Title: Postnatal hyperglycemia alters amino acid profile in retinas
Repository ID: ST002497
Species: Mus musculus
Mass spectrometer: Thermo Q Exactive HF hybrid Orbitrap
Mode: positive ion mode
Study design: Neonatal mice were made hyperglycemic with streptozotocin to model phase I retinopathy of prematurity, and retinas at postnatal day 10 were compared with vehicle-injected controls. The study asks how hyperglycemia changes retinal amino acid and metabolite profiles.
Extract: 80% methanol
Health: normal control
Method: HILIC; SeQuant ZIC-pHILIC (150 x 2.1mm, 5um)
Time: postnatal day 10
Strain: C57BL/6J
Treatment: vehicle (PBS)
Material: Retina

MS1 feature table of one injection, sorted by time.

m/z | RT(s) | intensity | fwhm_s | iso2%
288.1798 | 177 | 4.4e4 | 11 | -
267.1485 | 177 | 4.1e4 | 9 | -
398.3260 | 177 | 4.1e4 | 11 | -
157.0785 | 177 | 3.4e4 | 9 | -
213.2168 | 178 | 2.4e5 | 8 | -
222.1125 | 178 | 2.4e5 | 12 | -
253.9791 | 178 | 1.8e5 | 33 | -
258.1486 | 178 | 1.7e5 | 20 | -
361.9855 | 178 | 1.4e5 | 32 | -
352.1785 | 178 | 9.1e4 | 7 | -
239.0307 | 178 | 8.7e4 | 11 | -
199.1326 | 178 | 8.6e4 | 16 | -
468.3083 | 178 | 8.6e4 | 14 | -
168.0387 | 178 | 8.2e4 | 13 | -
132.0114 | 178 | 7.2e4 | 11 | -
180.1593 | 178 | 7.0e4 | 16 | -
195.1377 | 178 | 6.5e4 | 20 | -
163.0307 | 178 | 6.2e4 | 13 | -
503.2961 | 178 | 6.0e4 | 17 | -
307.1414 | 178 | 5.7e4 | 10 | -
225.1595 | 178 | 5.7e4 | 10 | -
270.1121 | 178 | 5.3e4 | 9 | -
152.0261 | 178 | 5.1e4 | 9 | -
276.1801 | 178 | 4.9e4 | 18 | -
520.3322 | 178 | 4.9e4 | 10 | -
232.0801 | 178 | 4.6e4 | 8 | -
241.1432 | 178 | 4.5e4 | 15 | -
243.1586 | 178 | 4.2e4 | 11 | -
252.0663 | 178 | 4.0e4 | 6 | -
222.1486 | 178 | 3.9e4 | 10 | -
257.2218 | 178 | 3.8e4 | 10 | -
285.0727 | 180 | 3.2e5 | 12 | -
166.0418 | 180 | 2.8e5 | 13 | -
358.9795 | 180 | 2.2e5 | 32 | -
155.1065 | 180 | 1.6e5 | 14 | -
216.1956 | 180 | 1.5e5 | 18 | -
123.0806 | 180 | 1.4e5 | 21 | -
97.0653 | 180 | 1.1e5 | 23 | -
196.1443 | 180 | 1.1e5 | 10 | -
784.5848 | 180 | 1.0e5 | 12 | -
95.0861 | 180 | 9.1e4 | 39 | -
370.2948 | 180 | 8.3e4 | 16 | -
234.1491 | 180 | 7.9e4 | 10 | -
227.1275 | 180 | 7.7e4 | 26 | -
220.1329 | 180 | 7.7e4 | 26 | -
172.1462 | 180 | 7.4e4 | 10 | -
169.1222 | 180 | 6.7e4 | 26 | -
177.1273 | 180 | 6.3e4 | 15 | -
372.2741 | 180 | 5.5e4 | 8 | -
228.2321 | 180 | 5.3e4 | 25 | -
204.1381 | 180 | 5.3e4 | 11 | -
325.2225 | 180 | 5.1e4 | 12 | -
165.0464 | 180 | 4.8e4 | 9 | -
353.4280 | 180 | 4.1e4 | 13 | -
304.1755 | 180 | 4.1e4 | 8 | -
237.1693 | 181 | 3.0e5 | 10 | -
279.1335 | 181 | 2.5e5 | 11 | -
324.0831 | 181 | 2.3e5 | 12 | -
285.2442 | 181 | 2.0e5 | 8 | -
323.0548 | 181 | 1.8e5 | 14 | -
214.1570 | 181 | 1.8e5 | 10 | -
224.0195 | 181 | 1.6e5 | 13 | -
372.3106 | 181 | 1.4e5 | 17 | -
158.0745 | 181 | 1.1e5 | 10 | -
257.1061 | 181 | 9.9e4 | 11 | -
476.3067 | 181 | 9.8e4 | 11 | -
256.0909 | 181 | 9.2e4 | 12 | -
192.1017 | 181 | 8.4e4 | 12 | -
200.0850 | 181 | 7.6e4 | 11 | -
215.0960 | 181 | 7.4e4 | 7 | -
309.2167 | 181 | 7.0e4 | 11 | -
828.5515 | 181 | 7.0e4 | 46 | -
298.2219 | 181 | 5.5e4 | 10 | -
202.0894 | 181 | 5.0e4 | 6 | -
254.1961 | 181 | 4.7e4 | 8 | -
160.0426 | 181 | 4.6e4 | 13 | -
313.1755 | 181 | 3.8e4 | 22 | -
253.0457 | 181 | 3.6e4 | 8 | -
262.2015 | 181 | 3.3e4 | 8 | -
175.0899 | 183 | 3.9e5 | 11 | -
359.9874 | 183 | 3.4e5 | 30 | -
124.0871 | 183 | 3.0e5 | 66 | -
233.1105 | 183 | 3.0e5 | 18 | -
254.0939 | 183 | 2.9e5 | 14 | -
183.1015 | 183 | 2.8e5 | 14 | -
282.0725 | 183 | 1.9e5 | 14 | -
218.1385 | 183 | 1.6e5 | 12 | -
432.2801 | 183 | 1.3e5 | 12 | -
185.1283 | 183 | 1.1e5 | 12 | -
429.1875 | 183 | 1.1e5 | 9 | -
360.0603 | 183 | 7.8e4 | 8 | -
294.6871 | 183 | 7.6e4 | 16 | -
204.1229 | 183 | 7.2e4 | 9 | -
245.1428 | 183 | 7.1e4 | 8 | -
303.1733 | 183 | 7.1e4 | 9 | -
137.0961 | 183 | 6.5e4 | 16 | -
295.0567 | 183 | 5.5e4 | 13 | -
368.2792 | 183 | 5.4e4 | 12 | -
248.0740 | 183 | 3.3e4 | 8 | -
238.0344 | 184 | 2.9e5 | 10 | -
208.1331 | 184 | 2.7e5 | 9 | -
340.2326 | 184 | 1.3e5 | 10 | -
228.1048 | 184 | 1.1e5 | 10 | -
338.1627 | 184 | 6.8e4 | 10 | -
207.1127 | 184 | 6.7e4 | 8 | -
323.2059 | 184 | 6.0e4 | 10 | -
256.7060 | 184 | 5.3e4 | 20 | -
231.1160 | 184 | 5.3e4 | 10 | -
182.1175 | 184 | 3.8e4 | 18 | -
217.1545 | 184 | 3.2e4 | 8 | -
226.1800 | 185 | 2.8e5 | 9 | -
115.0757 | 185 | 8.9e4 | 27 | -
237.1236 | 185 | 8.9e4 | 15 | -
217.1182 | 185 | 6.9e4 | 10 | -
211.1229 | 185 | 6.5e4 | 10 | -
301.1543 | 185 | 4.7e4 | 22 | -
198.1851 | 185 | 4.0e4 | 9 | -
210.1123 | 185 | 3.9e4 | 18 | -
204.1594 | 185 | 3.9e4 | 5 | -
371.2282 | 185 | 3.7e4 | 10 | -
286.1436 | 185 | 3.6e4 | 8 | -
344.2792 | 186 | 1.4e5 | 15 | -
325.1213 | 186 | 1.1e5 | 10 | -
117.0913 | 186 | 4.0e4 | 6 | -
210.1698 | 188 | 2.4e5 | 8 | -
209.1170 | 188 | 5.7e4 | 30 | -
227.1386 | 188 | 5.1e4 | 16 | -
182.0810 | 188 | 4.7e4 | 12 | -
229.1180 | 188 | 4.0e4 | 8 | -
244.1541 | 188 | 3.9e4 | 17 | -
91.0548 | 188 | 3.2e4 | 15 | -
223.1539 | 189 | 2.7e5 | 8 | -
388.2537 | 189 | 1.7e5 | 10 | -
164.0739 | 189 | 1.5e5 | 9 | -
402.2055 | 189 | 1.2e5 | 13 | -
131.1180 | 189 | 9.8e4 | 8 | -
136.0870 | 189 | 9.0e4 | 9 | -
371.2537 | 189 | 6.9e4 | 8 | -
211.1439 | 189 | 6.8e4 | 14 | -
308.1169 | 189 | 5.2e4 | 24 | -
240.1799 | 189 | 4.4e4 | 7 | -
170.0877 | 189 | 4.3e4 | 5 | -
154.0974 | 189 | 4.1e4 | 8 | -
218.1319 | 189 | 4.0e4 | 7 | -
123.1170 | 189 | 3.9e4 | 19 | -
186.0947 | 189 | 3.4e4 | 7 | -
114.0553 | 189 | 3.3e4 | 14 | -
180.1018 | 190 | 3.3e5 | 9 | -
167.1066 | 190 | 2.3e5 | 15 | -
185.1172 | 190 | 1.6e5 | 15 | -
128.1071 | 190 | 1.2e5 | 11 | -
142.0975 | 190 | 1.2e5 | 8 | -
248.1278 | 190 | 1.2e5 | 8 | -
145.0430 | 190 | 1.2e5 | 8 | -
187.1076 | 190 | 1.2e5 | 8 | -
184.1080 | 190 | 1.0e5 | 9 | -
220.1540 | 190 | 8.5e4 | 11 | -
267.1806 | 190 | 7.3e4 | 19 | -
232.1541 | 190 | 7.2e4 | 12 | -
165.0311 | 190 | 7.1e4 | 8 | -
203.1390 | 190 | 6.8e4 | 11 | -
202.1436 | 190 | 6.2e4 | 34 | -
187.0535 | 190 | 6.2e4 | 8 | -
388.3053 | 190 | 6.0e4 | 11 | -
247.1537 | 190 | 5.5e4 | 9 | -
182.0576 | 190 | 5.4e4 | 8 | -
224.0736 | 190 | 4.9e4 | 8 | -
327.2009 | 190 | 4.9e4 | 7 | -
229.1431 | 190 | 4.6e4 | 14 | -
256.0963 | 190 | 4.0e4 | 10 | -
184.1330 | 190 | 3.7e4 | 17 | -
288.1436 | 190 | 3.3e4 | 12 | -
344.2275 | 192 | 3.6e5 | 9 | -
151.1229 | 192 | 1.5e5 | 9 | -
172.1331 | 192 | 1.3e5 | 12 | -
306.1366 | 192 | 8.0e4 | 8 | -
386.2898 | 192 | 6.8e4 | 11 | -
243.1448 | 192 | 5.2e4 | 8 | -
353.2317 | 192 | 5.1e4 | 13 | -
335.2213 | 192 | 4.4e4 | 11 | -
244.1363 | 192 | 4.2e4 | 14 | -
221.1282 | 192 | 3.3e4 | 14 | -
262.1645 | 193 | 1.9e5 | 9 | -
294.1366 | 193 | 1.3e5 | 9 | -
230.1749 | 193 | 1.3e5 | 8 | -
245.1857 | 193 | 7.7e4 | 9 | -
219.1126 | 193 | 7.6e4 | 11 | -
201.1343 | 193 | 7.2e4 | 8 | -
393.2245 | 193 | 6.4e4 | 9 | -
218.0956 | 193 | 6.0e4 | 8 | -
383.7341 | 193 | 5.9e4 | 13 | -
212.1642 | 193 | 5.7e4 | 7 | -
316.2478 | 193 | 5.6e4 | 9 | -
204.1163 | 193 | 5.2e4 | 8 | -
111.1173 | 193 | 4.9e4 | 7 | -
165.1386 | 193 | 4.8e4 | 13 | -
403.7053 | 193 | 4.6e4 | 12 | -
257.1491 | 193 | 3.9e4 | 37 | -
255.0253 | 194 | 3.6e5 | 8 | -
215.1388 | 194 | 2.8e5 | 8 | -
